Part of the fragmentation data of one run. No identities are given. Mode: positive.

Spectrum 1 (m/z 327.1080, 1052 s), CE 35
mass 133.130, ab 215
mass 165.002, ab 166
mass 175.065, ab 256
mass 177.063, ab 145
mass 191.119, ab 112
mass 215.160, ab 116
mass 232.854, ab 127
mass 251.007, ab 996
mass 284.193, ab 263
mass 309.285, ab 1000

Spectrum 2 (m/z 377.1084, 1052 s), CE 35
mass 127.027, ab 26
mass 129.065, ab 632
mass 213.090, ab 59
mass 230.951, ab 103
mass 308.006, ab 308
mass 309.087, ab 1000
mass 341.059, ab 289
mass 359.022, ab 30

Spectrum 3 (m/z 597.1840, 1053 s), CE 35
mass 273.135, ab 648
mass 297.231, ab 58
mass 315.074, ab 124
mass 380.947, ab 66
mass 416.966, ab 593
mass 434.306, ab 211
mass 435.092, ab 1000
mass 561.128, ab 65
mass 578.074, ab 61
mass 579.091, ab 123

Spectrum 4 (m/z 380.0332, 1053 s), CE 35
mass 311.923, ab 1000

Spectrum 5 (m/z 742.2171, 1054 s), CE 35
mass 233.102, ab 39
mass 273.164, ab 56
mass 308.096, ab 1000
mass 341.133, ab 52
mass 412.158, ab 15
mass 450.866, ab 74
mass 470.241, ab 149
mass 580.038, ab 871
mass 612.916, ab 30
mass 724.089, ab 34

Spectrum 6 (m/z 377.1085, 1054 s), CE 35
mass 109.142, ab 12
mass 127.084, ab 23
mass 129.142, ab 557
mass 213.241, ab 48
mass 231.008, ab 113
mass 307.985, ab 279
mass 309.048, ab 1000
mass 341.162, ab 297
mass 358.988, ab 15

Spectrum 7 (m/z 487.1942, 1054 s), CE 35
mass 144.111, ab 109
mass 161.032, ab 168
mass 285.171, ab 46
mass 307.108, ab 36
mass 325.177, ab 1000
mass 384.175, ab 37
mass 441.154, ab 38
mass 451.402, ab 24
mass 468.838, ab 28
mass 469.476, ab 21

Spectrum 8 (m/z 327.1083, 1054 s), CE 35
mass 132.964, ab 85
mass 165.178, ab 87
mass 174.938, ab 203
mass 177.123, ab 97
mass 250.948, ab 1000
mass 270.137, ab 101
mass 283.322, ab 153
mass 284.132, ab 142
mass 309.166, ab 776
mass 318.232, ab 96

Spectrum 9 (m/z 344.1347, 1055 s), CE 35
mass 146.998, ab 736
mass 165.081, ab 1000
mass 180.125, ab 103
mass 181.972, ab 95
mass 276.103, ab 27
mass 308.294, ab 42
mass 309.045, ab 141
mass 326.029, ab 19
mass 327.173, ab 30

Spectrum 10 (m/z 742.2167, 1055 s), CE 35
mass 233.224, ab 50
mass 273.042, ab 73
mass 308.138, ab 1000
mass 341.089, ab 53
mass 450.897, ab 81
mass 452.064, ab 19
mass 470.072, ab 159
mass 579.971, ab 993
mass 613.006, ab 35
mass 724.194, ab 27

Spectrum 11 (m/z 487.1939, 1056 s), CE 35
mass 144.145, ab 72
mass 163.023, ab 54
mass 285.103, ab 52
mass 307.221, ab 59
mass 325.118, ab 1000
mass 384.233, ab 106
mass 404.456, ab 37
mass 441.107, ab 169
mass 469.299, ab 72
mass 478.181, ab 27

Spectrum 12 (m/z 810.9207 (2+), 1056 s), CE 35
mass 665.939, ab 134
mass 680.008, ab 481
mass 722.557, ab 154
mass 736.535, ab 1000
mass 737.441, ab 125
mass 787.920, ab 137
mass 793.515, ab 94
mass 1065.444, ab 90
mass 1164.437, ab 161
mass 1165.562, ab 82

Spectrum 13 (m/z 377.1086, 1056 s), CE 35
mass 127.110, ab 12
mass 129.120, ab 307
mass 213.089, ab 24
mass 231.000, ab 60
mass 308.033, ab 381
mass 308.963, ab 1000
mass 341.065, ab 122
mass 358.974, ab 14

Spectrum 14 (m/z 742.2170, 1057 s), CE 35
mass 233.127, ab 56
mass 273.053, ab 76
mass 308.110, ab 974
mass 341.089, ab 43
mass 434.927, ab 21
mass 451.021, ab 87
mass 470.101, ab 154
mass 579.972, ab 1000
mass 612.930, ab 39
mass 724.137, ab 25

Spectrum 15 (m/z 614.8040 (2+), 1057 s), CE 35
mass 434.123, ab 272
mass 448.237, ab 265
mass 449.265, ab 1000
mass 450.477, ab 371
mass 452.078, ab 568
mass 498.238, ab 294
mass 578.638, ab 204
mass 596.424, ab 743
mass 597.503, ab 289
mass 1026.521, ab 203

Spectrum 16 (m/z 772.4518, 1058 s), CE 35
mass 435.289, ab 10
mass 592.376, ab 161
mass 754.433, ab 1000

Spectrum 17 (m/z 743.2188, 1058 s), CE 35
mass 273.221, ab 89
mass 308.120, ab 1000
mass 309.211, ab 502
mass 450.939, ab 61
mass 451.881, ab 88
mass 470.115, ab 103
mass 471.143, ab 119
mass 579.984, ab 394
mass 580.970, ab 995
mass 725.106, ab 61

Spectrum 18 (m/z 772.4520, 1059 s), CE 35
mass 435.227, ab 11
mass 592.376, ab 207
mass 754.425, ab 1000

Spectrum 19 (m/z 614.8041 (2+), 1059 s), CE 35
mass 339.255, ab 289
mass 448.162, ab 619
mass 449.270, ab 958
mass 452.197, ab 312
mass 453.264, ab 339
mass 517.553, ab 335
mass 570.427, ab 344
mass 595.563, ab 439
mass 596.412, ab 1000
mass 597.220, ab 515

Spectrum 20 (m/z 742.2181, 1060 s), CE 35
mass 233.160, ab 36
mass 273.182, ab 154
mass 308.132, ab 1000
mass 341.174, ab 36
mass 435.005, ab 48
mass 450.834, ab 73
mass 470.173, ab 98
mass 580.075, ab 613
mass 613.028, ab 47
mass 667.083, ab 34

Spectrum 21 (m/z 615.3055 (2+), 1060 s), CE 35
mass 380.552, ab 262
mass 433.081, ab 454
mass 448.304, ab 361
mass 449.144, ab 262
mass 450.100, ab 683
mass 517.180, ab 266
mass 584.154, ab 361
mass 596.384, ab 679
mass 597.392, ab 1000
mass 796.312, ab 421

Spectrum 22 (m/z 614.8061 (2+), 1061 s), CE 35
mass 337.135, ab 57
mass 432.485, ab 113
mass 448.290, ab 165
mass 449.272, ab 540
mass 457.113, ab 52
mass 468.601, ab 51
mass 522.213, ab 48
mass 594.327, ab 117
mass 596.460, ab 1000
mass 597.415, ab 83

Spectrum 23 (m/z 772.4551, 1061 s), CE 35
mass 592.402, ab 200
mass 754.431, ab 1000

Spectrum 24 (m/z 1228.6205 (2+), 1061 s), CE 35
mass 430.418, ab 55
mass 592.381, ab 290
mass 610.372, ab 27
mass 754.391, ab 176
mass 772.483, ab 23
mass 916.570, ab 31
mass 1048.424, ab 306
mass 1066.419, ab 28
mass 1078.468, ab 21
mass 1210.414, ab 1000

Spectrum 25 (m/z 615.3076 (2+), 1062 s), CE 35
mass 232.969, ab 265
mass 384.579, ab 295
mass 450.420, ab 417
mass 505.720, ab 485
mass 561.225, ab 258
mass 580.252, ab 247
mass 596.774, ab 1000
mass 680.539, ab 283
mass 802.486, ab 326
mass 901.468, ab 275

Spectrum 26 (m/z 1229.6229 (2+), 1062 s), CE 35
mass 431.370, ab 30
mass 592.437, ab 222
mass 593.529, ab 167
mass 754.394, ab 118
mass 755.505, ab 125
mass 1048.485, ab 121
mass 1049.491, ab 287
mass 1067.541, ab 27
mass 1210.486, ab 311
mass 1211.514, ab 1000

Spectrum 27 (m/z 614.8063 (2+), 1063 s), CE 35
mass 338.739, ab 61
mass 370.738, ab 57
mass 432.387, ab 78
mass 434.677, ab 64
mass 448.327, ab 241
mass 449.350, ab 746
mass 450.445, ab 115
mass 453.904, ab 101
mass 594.668, ab 193
mass 596.331, ab 1000

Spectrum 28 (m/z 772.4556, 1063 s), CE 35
mass 435.248, ab 11
mass 592.404, ab 204
mass 610.380, ab 11
mass 754.440, ab 1000

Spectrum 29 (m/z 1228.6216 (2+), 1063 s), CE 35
mass 430.356, ab 47
mass 592.396, ab 304
mass 610.348, ab 21
mass 754.420, ab 207
mass 772.372, ab 43
mass 916.422, ab 20
mass 1048.443, ab 305
mass 1066.521, ab 21
mass 1078.586, ab 48
mass 1210.435, ab 1000

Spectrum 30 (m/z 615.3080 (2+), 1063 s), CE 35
mass 362.788, ab 306
mass 380.671, ab 392
mass 450.183, ab 452
mass 483.207, ab 434
mass 571.110, ab 262
mass 578.041, ab 890
mass 583.412, ab 427
mass 597.330, ab 1000
mass 725.695, ab 275
mass 883.411, ab 475

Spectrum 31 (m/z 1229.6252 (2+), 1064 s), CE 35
mass 430.249, ab 47
mass 592.333, ab 252
mass 593.347, ab 179
mass 754.456, ab 166
mass 755.474, ab 156
mass 772.380, ab 32
mass 1048.455, ab 139
mass 1049.495, ab 309
mass 1210.564, ab 454
mass 1211.500, ab 1000

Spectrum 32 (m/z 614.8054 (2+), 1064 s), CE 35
mass 432.281, ab 203
mass 434.304, ab 90
mass 448.340, ab 267
mass 449.260, ab 542
mass 452.117, ab 117
mass 453.302, ab 97
mass 487.651, ab 82
mass 563.455, ab 85
mass 594.438, ab 99
mass 596.365, ab 1000

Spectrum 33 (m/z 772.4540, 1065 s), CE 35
mass 435.264, ab 11
mass 592.401, ab 212
mass 754.403, ab 1000

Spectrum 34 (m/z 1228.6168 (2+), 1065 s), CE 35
mass 430.435, ab 49
mass 592.385, ab 300
mass 610.399, ab 31
mass 754.528, ab 209
mass 772.429, ab 36
mass 916.402, ab 34
mass 1048.464, ab 343
mass 1066.439, ab 29
mass 1078.503, ab 33
mass 1210.498, ab 1000

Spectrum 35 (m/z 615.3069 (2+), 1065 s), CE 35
mass 233.162, ab 267
mass 347.218, ab 408
mass 363.101, ab 239
mass 434.225, ab 207
mass 450.222, ab 117
mass 483.320, ab 233
mass 549.014, ab 122
mass 597.085, ab 1000
mass 598.099, ab 248
mass 633.772, ab 162

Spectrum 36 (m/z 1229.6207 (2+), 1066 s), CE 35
mass 430.476, ab 41
mass 592.387, ab 159
mass 593.368, ab 173
mass 754.407, ab 96
mass 755.433, ab 133
mass 1048.500, ab 90
mass 1049.570, ab 237
mass 1079.461, ab 34
mass 1210.495, ab 224
mass 1211.495, ab 1000

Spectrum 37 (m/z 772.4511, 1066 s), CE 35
mass 435.304, ab 10
mass 592.397, ab 200
mass 754.437, ab 1000

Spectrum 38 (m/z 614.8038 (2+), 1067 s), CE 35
mass 233.070, ab 695
mass 269.177, ab 229
mass 347.251, ab 902
mass 434.160, ab 382
mass 448.284, ab 226
mass 449.299, ab 230
mass 483.245, ab 438
mass 596.490, ab 370
mass 597.310, ab 1000
mass 598.297, ab 380

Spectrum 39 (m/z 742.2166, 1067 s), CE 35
mass 233.115, ab 42
mass 273.090, ab 213
mass 308.109, ab 1000
mass 434.968, ab 44
mass 450.894, ab 17
mass 470.189, ab 16
mass 579.975, ab 193
mass 613.013, ab 77
mass 667.240, ab 48
mass 724.309, ab 14

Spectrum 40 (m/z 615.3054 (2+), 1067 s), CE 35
mass 233.218, ab 314
mass 269.196, ab 85
mass 347.082, ab 365
mass 363.155, ab 127
mass 383.105, ab 78
mass 434.047, ab 159
mass 438.178, ab 79
mass 483.140, ab 200
mass 597.175, ab 1000
mass 598.221, ab 201

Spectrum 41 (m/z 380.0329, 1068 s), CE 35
mass 311.972, ab 1000

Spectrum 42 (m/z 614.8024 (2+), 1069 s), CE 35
mass 233.112, ab 478
mass 269.179, ab 152
mass 347.108, ab 588
mass 363.269, ab 250
mass 434.112, ab 268
mass 483.151, ab 412
mass 579.099, ab 145
mass 596.670, ab 151
mass 597.307, ab 1000
mass 598.229, ab 260

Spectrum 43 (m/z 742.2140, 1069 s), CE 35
mass 233.035, ab 43
mass 273.062, ab 179
mass 308.066, ab 1000
mass 434.873, ab 46
mass 450.993, ab 21
mass 470.191, ab 21
mass 579.995, ab 258
mass 612.930, ab 90
mass 667.113, ab 52
mass 724.106, ab 15

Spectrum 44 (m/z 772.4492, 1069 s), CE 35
mass 435.290, ab 10
mass 592.401, ab 204
mass 754.439, ab 1000

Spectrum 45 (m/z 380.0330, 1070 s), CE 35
mass 311.938, ab 1000

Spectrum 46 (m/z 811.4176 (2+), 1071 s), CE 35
mass 666.225, ab 143
mass 680.237, ab 462
mass 680.979, ab 134
mass 722.777, ab 124
mass 736.741, ab 1000
mass 737.460, ab 300
mass 788.342, ab 186
mass 793.588, ab 103
mass 1165.495, ab 188
mass 1222.491, ab 96

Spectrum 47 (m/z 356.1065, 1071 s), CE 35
mass 145.068, ab 37
mass 146.106, ab 36
mass 163.079, ab 913
mass 164.066, ab 1000
mass 192.869, ab 15
mass 310.051, ab 20
mass 338.091, ab 31
mass 346.843, ab 21

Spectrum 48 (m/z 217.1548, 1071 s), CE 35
mass 71.054, ab 13
mass 88.091, ab 426
mass 171.185, ab 65
mass 200.145, ab 1000

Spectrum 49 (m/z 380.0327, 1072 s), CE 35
mass 311.917, ab 1000

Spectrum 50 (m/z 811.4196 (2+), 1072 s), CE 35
mass 666.257, ab 115
mass 680.271, ab 362
mass 680.949, ab 135
mass 722.830, ab 97
mass 736.936, ab 1000
mass 788.494, ab 186
mass 793.649, ab 86
mass 1066.476, ab 71
mass 1165.526, ab 169
mass 1222.542, ab 86

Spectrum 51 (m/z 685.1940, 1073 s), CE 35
mass 234.149, ab 50
mass 251.060, ab 1000
mass 273.116, ab 211
mass 355.130, ab 20
mass 393.880, ab 22
mass 395.042, ab 23
mass 413.113, ab 100
mass 435.118, ab 39
mass 523.087, ab 716
mass 666.778, ab 18

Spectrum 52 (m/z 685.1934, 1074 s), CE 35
mass 234.192, ab 47
mass 251.025, ab 1000
mass 273.119, ab 183
mass 284.124, ab 13
mass 355.188, ab 14
mass 377.062, ab 13
mass 413.099, ab 101
mass 435.065, ab 27
mass 523.022, ab 591
mass 667.077, ab 30

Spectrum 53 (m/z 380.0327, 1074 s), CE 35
mass 311.955, ab 1000

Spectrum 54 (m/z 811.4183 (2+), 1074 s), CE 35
mass 666.369, ab 131
mass 680.232, ab 456
mass 681.026, ab 146
mass 722.879, ab 137
mass 736.749, ab 1000
mass 737.483, ab 285
mass 788.495, ab 223
mass 794.129, ab 83
mass 1165.508, ab 176
mass 1222.492, ab 87

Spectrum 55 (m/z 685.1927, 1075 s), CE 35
mass 234.135, ab 52
mass 251.172, ab 1000
mass 273.151, ab 227
mass 355.209, ab 20
mass 394.951, ab 18
mass 413.204, ab 85
mass 434.944, ab 34
mass 523.043, ab 654
mass 555.706, ab 15
mass 667.040, ab 40

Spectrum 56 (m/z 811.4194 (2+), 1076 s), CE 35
mass 666.338, ab 133
mass 680.254, ab 359
mass 681.036, ab 103
mass 723.037, ab 81
mass 736.925, ab 1000
mass 788.485, ab 161
mass 793.743, ab 90
mass 1164.412, ab 72
mass 1165.452, ab 124
mass 1222.536, ab 66

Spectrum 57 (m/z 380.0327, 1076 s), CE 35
mass 311.948, ab 1000

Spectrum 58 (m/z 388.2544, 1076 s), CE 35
mass 371.194, ab 1000

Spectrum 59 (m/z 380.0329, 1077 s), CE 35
mass 311.949, ab 1000

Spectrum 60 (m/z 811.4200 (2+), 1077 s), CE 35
mass 666.282, ab 159
mass 680.392, ab 657
mass 722.821, ab 124
mass 728.081, ab 78
mass 736.374, ab 167
mass 737.006, ab 1000
mass 788.555, ab 267
mass 1164.505, ab 81
mass 1165.494, ab 222
mass 1222.485, ab 73

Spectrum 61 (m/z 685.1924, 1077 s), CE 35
mass 234.097, ab 40
mass 251.084, ab 1000
mass 273.140, ab 194
mass 355.109, ab 16
mass 393.876, ab 11
mass 413.117, ab 72
mass 435.093, ab 36
mass 523.065, ab 611
mass 555.877, ab 20
mass 667.057, ab 38

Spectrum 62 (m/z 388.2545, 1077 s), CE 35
mass 371.178, ab 1000

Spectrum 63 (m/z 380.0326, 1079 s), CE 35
mass 311.943, ab 1000

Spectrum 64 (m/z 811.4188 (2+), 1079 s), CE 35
mass 666.226, ab 157
mass 680.242, ab 554
mass 680.918, ab 137
mass 722.796, ab 124
mass 736.725, ab 1000
mass 737.458, ab 458
mass 788.623, ab 201
mass 1066.425, ab 79
mass 1164.463, ab 86
mass 1165.443, ab 207

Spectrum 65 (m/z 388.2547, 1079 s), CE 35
mass 259.186, ab 10
mass 371.239, ab 1000

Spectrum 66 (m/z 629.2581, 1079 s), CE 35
mass 247.118, ab 206
mass 269.125, ab 91
mass 317.084, ab 204
mass 361.144, ab 229
mass 363.137, ab 100
mass 483.207, ab 224
mass 567.148, ab 126
mass 585.138, ab 1000
mass 611.139, ab 865
mass 612.035, ab 282

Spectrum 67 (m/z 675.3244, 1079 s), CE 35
mass 282.147, ab 25
mass 300.030, ab 50
mass 316.199, ab 11
mass 376.150, ab 27
mass 428.995, ab 368
mass 528.076, ab 1000
mass 562.211, ab 55
mass 588.570, ab 12
mass 657.208, ab 59

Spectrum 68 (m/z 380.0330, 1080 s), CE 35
mass 311.908, ab 1000

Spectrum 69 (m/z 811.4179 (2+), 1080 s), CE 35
mass 666.175, ab 145
mass 680.243, ab 530
mass 680.971, ab 160
mass 722.755, ab 119
mass 736.730, ab 1000
mass 737.466, ab 442
mass 788.541, ab 239
mass 793.612, ab 126
mass 1164.671, ab 104
mass 1165.536, ab 185

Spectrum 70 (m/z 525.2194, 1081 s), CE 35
mass 183.072, ab 131
mass 357.187, ab 1000
mass 357.991, ab 132
mass 362.969, ab 192
mass 391.057, ab 155
mass 437.116, ab 127
mass 439.422, ab 138
mass 470.761, ab 138
mass 478.702, ab 221
mass 507.221, ab 591

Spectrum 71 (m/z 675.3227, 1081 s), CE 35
mass 282.129, ab 22
mass 299.972, ab 40
mass 316.133, ab 19
mass 376.133, ab 18
mass 429.134, ab 294
mass 500.141, ab 13
mass 528.074, ab 1000
mass 562.255, ab 40
mass 657.116, ab 62

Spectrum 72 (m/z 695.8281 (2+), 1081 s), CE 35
mass 359.140, ab 1000
mass 387.522, ab 156
mass 533.022, ab 480
mass 677.049, ab 312
mass 681.722, ab 166
mass 829.908, ab 148
mass 835.404, ab 247
mass 844.129, ab 162
mass 844.922, ab 321
mass 853.796, ab 117

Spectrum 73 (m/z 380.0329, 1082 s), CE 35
mass 311.924, ab 1000

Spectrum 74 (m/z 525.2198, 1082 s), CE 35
mass 349.314, ab 174
mass 357.179, ab 1000
mass 361.109, ab 196
mass 363.218, ab 223
mass 396.305, ab 115
mass 400.202, ab 180
mass 418.120, ab 191
mass 430.862, ab 160
mass 444.220, ab 216
mass 507.092, ab 788

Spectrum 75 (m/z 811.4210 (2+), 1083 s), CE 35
mass 666.310, ab 153
mass 680.264, ab 515
mass 681.006, ab 171
mass 722.807, ab 143
mass 736.752, ab 1000
mass 737.487, ab 316
mass 788.340, ab 232
mass 793.674, ab 135
mass 1066.405, ab 103
mass 1165.538, ab 194

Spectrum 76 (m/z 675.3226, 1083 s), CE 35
mass 282.080, ab 16
mass 300.007, ab 38
mass 316.167, ab 21
mass 376.155, ab 10
mass 429.069, ab 292
mass 475.194, ab 11
mass 528.073, ab 1000
mass 562.200, ab 43
mass 631.195, ab 10
mass 657.258, ab 57

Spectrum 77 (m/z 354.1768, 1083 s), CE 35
mass 139.168, ab 24
mass 157.006, ab 360
mass 175.090, ab 1000
mass 180.036, ab 20
mass 192.044, ab 42
mass 279.301, ab 15
mass 283.056, ab 16
mass 309.094, ab 13
mass 336.415, ab 76

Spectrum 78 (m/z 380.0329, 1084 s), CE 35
mass 311.921, ab 1000

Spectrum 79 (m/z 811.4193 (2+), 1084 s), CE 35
mass 666.204, ab 126
mass 679.902, ab 127
mass 680.524, ab 503
mass 722.781, ab 111
mass 736.817, ab 1000
mass 737.529, ab 258
mass 788.299, ab 192
mass 793.714, ab 100
mass 1164.431, ab 85
mass 1165.512, ab 178

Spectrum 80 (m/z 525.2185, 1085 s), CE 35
mass 357.190, ab 769
mass 359.989, ab 186
mass 396.335, ab 201
mass 405.407, ab 145
mass 479.195, ab 148
mass 489.457, ab 204
mass 493.177, ab 149
mass 506.456, ab 181
mass 507.177, ab 1000
mass 508.268, ab 168

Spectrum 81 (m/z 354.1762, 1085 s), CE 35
mass 128.997, ab 20
mass 157.172, ab 369
mass 175.047, ab 1000
mass 192.177, ab 40
mass 263.815, ab 25
mass 283.227, ab 57
mass 309.206, ab 31
mass 310.321, ab 25
mass 326.360, ab 37
mass 336.290, ab 114

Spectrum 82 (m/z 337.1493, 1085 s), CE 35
mass 159.141, ab 17
mass 207.127, ab 22
mass 216.145, ab 47
mass 277.158, ab 48
mass 283.152, ab 25
mass 291.095, ab 16
mass 301.182, ab 107
mass 302.212, ab 18
mass 319.169, ab 1000
mass 320.238, ab 69

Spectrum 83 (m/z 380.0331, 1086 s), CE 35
mass 311.973, ab 1000

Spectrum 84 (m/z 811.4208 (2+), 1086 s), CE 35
mass 666.538, ab 122
mass 680.246, ab 381
mass 681.037, ab 104
mass 722.981, ab 122
mass 736.915, ab 1000
mass 737.923, ab 55
mass 788.645, ab 157
mass 1164.499, ab 55
mass 1165.562, ab 137
mass 1222.572, ab 51

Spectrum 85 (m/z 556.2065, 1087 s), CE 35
mass 261.088, ab 1000
mass 278.111, ab 52
mass 279.080, ab 90
mass 296.107, ab 309
mass 375.096, ab 78
mass 420.088, ab 73
mass 437.106, ab 67
mass 521.103, ab 235
mass 538.114, ab 287
mass 539.113, ab 336

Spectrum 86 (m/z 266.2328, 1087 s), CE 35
mass 166.098, ab 88
mass 174.070, ab 47
mass 195.107, ab 85
mass 202.082, ab 555
mass 220.145, ab 186
mass 222.080, ab 76
mass 223.018, ab 39
mass 238.011, ab 1000
mass 248.198, ab 237
mass 258.263, ab 78

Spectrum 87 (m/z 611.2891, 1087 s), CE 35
mass 367.245, ab 109
mass 369.251, ab 105
mass 397.243, ab 358
mass 398.245, ab 629
mass 399.198, ab 1000
mass 448.199, ab 183
mass 449.205, ab 674
mass 450.198, ab 995
mass 579.292, ab 405
mass 593.253, ab 213

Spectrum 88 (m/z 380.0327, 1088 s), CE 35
mass 310.829, ab 25
mass 312.032, ab 1000

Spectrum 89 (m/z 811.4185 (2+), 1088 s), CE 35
mass 666.178, ab 113
mass 679.828, ab 138
mass 680.479, ab 507
mass 722.960, ab 150
mass 736.801, ab 1000
mass 737.467, ab 371
mass 788.285, ab 156
mass 793.607, ab 87
mass 1164.422, ab 87
mass 1165.466, ab 155

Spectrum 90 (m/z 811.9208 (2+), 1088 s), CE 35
mass 667.016, ab 81
mass 680.138, ab 249
mass 680.971, ab 387
mass 723.503, ab 138
mass 736.632, ab 281
mass 737.466, ab 1000
mass 788.978, ab 275
mass 794.119, ab 137
mass 1165.531, ab 117
mass 1166.524, ab 174

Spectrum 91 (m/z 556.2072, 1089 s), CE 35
mass 261.055, ab 1000
mass 262.083, ab 45
mass 279.130, ab 90
mass 296.178, ab 372
mass 375.177, ab 56
mass 420.089, ab 152
mass 436.995, ab 58
mass 521.097, ab 205
mass 538.116, ab 363
mass 539.129, ab 302

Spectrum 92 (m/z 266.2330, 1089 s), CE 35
mass 119.118, ab 62
mass 166.106, ab 113
mass 167.137, ab 88
mass 174.027, ab 72
mass 202.021, ab 538
mass 220.095, ab 135
mass 237.964, ab 1000
mass 239.075, ab 60
mass 248.069, ab 149
mass 258.065, ab 179

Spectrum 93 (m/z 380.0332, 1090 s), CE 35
mass 311.913, ab 1000

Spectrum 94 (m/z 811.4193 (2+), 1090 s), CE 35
mass 666.193, ab 85
mass 680.245, ab 473
mass 680.988, ab 143
mass 723.025, ab 145
mass 736.890, ab 1000
mass 788.501, ab 182
mass 794.155, ab 62
mass 1164.514, ab 67
mass 1165.498, ab 138
mass 1222.512, ab 79

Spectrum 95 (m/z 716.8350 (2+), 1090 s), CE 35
mass 468.175, ab 371
mass 471.096, ab 358
mass 554.096, ab 1000
mass 556.876, ab 482
mass 567.069, ab 683
mass 589.752, ab 556
mass 672.904, ab 367
mass 698.495, ab 829
mass 778.649, ab 571
mass 920.792, ab 434

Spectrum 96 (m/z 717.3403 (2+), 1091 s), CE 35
mass 536.868, ab 722
mass 567.250, ab 350
mass 623.984, ab 547
mass 626.195, ab 524
mass 670.877, ab 322
mass 673.225, ab 469
mass 682.835, ab 499
mass 698.894, ab 1000
mass 707.825, ab 653
mass 919.227, ab 480

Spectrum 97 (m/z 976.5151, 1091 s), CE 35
mass 557.352, ab 17
mass 573.545, ab 12
mass 574.486, ab 84
mass 592.516, ab 14
mass 605.304, ab 19
mass 616.280, ab 133
mass 634.374, ab 1000
mass 652.421, ab 26
mass 916.280, ab 18
mass 958.359, ab 10

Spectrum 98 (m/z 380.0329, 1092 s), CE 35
mass 311.973, ab 1000

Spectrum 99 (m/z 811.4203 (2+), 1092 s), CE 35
mass 666.265, ab 117
mass 680.228, ab 474
mass 680.890, ab 218
mass 722.785, ab 105
mass 736.777, ab 1000
mass 737.470, ab 408
mass 788.797, ab 258
mass 1066.473, ab 92
mass 1164.556, ab 99
mass 1165.571, ab 217

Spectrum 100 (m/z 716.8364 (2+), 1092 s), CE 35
mass 467.965, ab 229
mass 488.401, ab 188
mass 536.607, ab 273
mass 554.021, ab 410
mass 584.953, ab 263
mass 618.281, ab 386
mass 624.693, ab 201
mass 680.247, ab 187
mass 698.410, ab 1000
mass 921.365, ab 283

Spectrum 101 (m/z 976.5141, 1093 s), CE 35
mass 434.990, ab 13
mass 557.273, ab 14
mass 574.372, ab 96
mass 592.422, ab 23
mass 605.011, ab 16
mass 616.423, ab 149
mass 634.354, ab 1000
mass 635.023, ab 10
mass 652.362, ab 15
mass 916.361, ab 34

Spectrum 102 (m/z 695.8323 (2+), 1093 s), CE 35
mass 386.916, ab 251
mass 534.241, ab 554
mass 544.525, ab 294
mass 547.223, ab 255
mass 597.542, ab 232
mass 651.303, ab 298
mass 677.313, ab 1000
mass 678.390, ab 429
mass 756.062, ab 282
mass 1217.565, ab 269

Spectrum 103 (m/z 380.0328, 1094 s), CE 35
mass 311.931, ab 1000

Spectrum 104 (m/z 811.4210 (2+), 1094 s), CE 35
mass 666.286, ab 124
mass 680.357, ab 480
mass 722.965, ab 131
mass 728.124, ab 63
mass 736.909, ab 1000
mass 788.508, ab 202
mass 793.738, ab 74
mass 1066.485, ab 55
mass 1165.491, ab 149
mass 1222.573, ab 58

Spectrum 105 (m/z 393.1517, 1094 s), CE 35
mass 122.092, ab 22
mass 126.013, ab 17
mass 172.059, ab 1000
mass 213.068, ab 22
mass 214.227, ab 29
mass 254.223, ab 15
mass 272.228, ab 30
mass 289.088, ab 20
mass 331.299, ab 11
mass 374.964, ab 39

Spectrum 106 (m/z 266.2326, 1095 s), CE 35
mass 119.015, ab 86
mass 166.092, ab 77
mass 167.151, ab 80
mass 202.049, ab 670
mass 222.083, ab 179
mass 223.090, ab 65
mass 237.944, ab 1000
mass 248.133, ab 178
mass 249.046, ab 74
mass 258.134, ab 144

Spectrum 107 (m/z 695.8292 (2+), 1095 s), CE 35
mass 386.125, ab 1000
mass 387.032, ab 802
mass 549.240, ab 938
mass 597.356, ab 869
mass 608.780, ab 667
mass 652.221, ab 675
mass 657.906, ab 535
mass 670.013, ab 716
mass 677.080, ab 980
mass 679.705, ab 594

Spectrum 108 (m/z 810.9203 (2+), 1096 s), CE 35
mass 666.079, ab 136
mass 679.781, ab 262
mass 680.446, ab 257
mass 722.547, ab 134
mass 736.533, ab 1000
mass 737.403, ab 98
mass 787.733, ab 118
mass 788.517, ab 112
mass 1164.498, ab 190
mass 1165.525, ab 106

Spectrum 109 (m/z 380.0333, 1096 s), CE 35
mass 311.995, ab 1000

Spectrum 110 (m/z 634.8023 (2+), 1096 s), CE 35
mass 221.157, ab 495
mass 397.283, ab 375
mass 415.335, ab 418
mass 474.307, ab 306
mass 535.868, ab 315
mass 544.023, ab 508
mass 574.499, ab 341
mass 603.362, ab 359
mass 616.099, ab 1000
mass 617.051, ab 971

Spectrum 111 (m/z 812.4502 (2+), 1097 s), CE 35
mass 632.320, ab 418
mass 680.531, ab 378
mass 681.329, ab 280
mass 723.722, ab 144
mass 736.773, ab 301
mass 737.734, ab 1000
mass 738.480, ab 163
mass 789.351, ab 287
mass 794.647, ab 165
mass 1166.516, ab 110

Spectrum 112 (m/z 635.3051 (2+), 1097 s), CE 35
mass 221.161, ab 99
mass 397.332, ab 142
mass 423.257, ab 123
mass 473.143, ab 80
mass 545.083, ab 116
mass 575.428, ab 105
mass 603.516, ab 119
mass 617.061, ab 1000
mass 617.843, ab 118
mass 728.517, ab 155

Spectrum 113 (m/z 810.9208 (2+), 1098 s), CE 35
mass 666.011, ab 146
mass 680.048, ab 548
mass 722.554, ab 122
mass 736.542, ab 1000
mass 737.380, ab 100
mass 787.757, ab 97
mass 788.575, ab 93
mass 793.146, ab 80
mass 1164.450, ab 159
mass 1165.516, ab 95

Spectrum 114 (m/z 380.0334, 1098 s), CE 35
mass 311.931, ab 1000

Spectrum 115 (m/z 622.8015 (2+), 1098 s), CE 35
mass 411.160, ab 353
mass 485.188, ab 461
mass 527.313, ab 88
mass 539.156, ab 167
mass 551.224, ab 117
mass 557.274, ab 90
mass 569.137, ab 185
mass 587.124, ab 375
mass 604.179, ab 959
mass 605.140, ab 1000

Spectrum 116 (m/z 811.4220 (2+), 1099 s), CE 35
mass 666.611, ab 118
mass 680.245, ab 443
mass 680.954, ab 158
mass 722.838, ab 137
mass 736.748, ab 1000
mass 737.533, ab 327
mass 788.608, ab 253
mass 1164.614, ab 97
mass 1165.557, ab 178
mass 1222.545, ab 100

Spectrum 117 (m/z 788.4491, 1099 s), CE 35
mass 304.921, ab 35
mass 502.968, ab 44
mass 585.021, ab 33
mass 608.181, ab 44
mass 625.538, ab 26
mass 626.317, ab 30
mass 736.873, ab 48
mass 752.338, ab 118
mass 766.342, ab 102
mass 770.317, ab 1000

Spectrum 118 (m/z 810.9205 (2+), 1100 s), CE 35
mass 665.813, ab 149
mass 666.508, ab 142
mass 680.042, ab 939
mass 722.358, ab 161
mass 722.967, ab 130
mass 736.240, ab 1000
mass 736.974, ab 918
mass 788.058, ab 371
mass 1164.479, ab 380
mass 1165.506, ab 164

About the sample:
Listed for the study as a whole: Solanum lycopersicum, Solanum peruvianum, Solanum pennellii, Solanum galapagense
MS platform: LTQ-FT (Thermo Fisher Scientific)
This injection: cultivar: Micro-Tom; tissue: fruit; organism: Solanum lycopersicum
Study: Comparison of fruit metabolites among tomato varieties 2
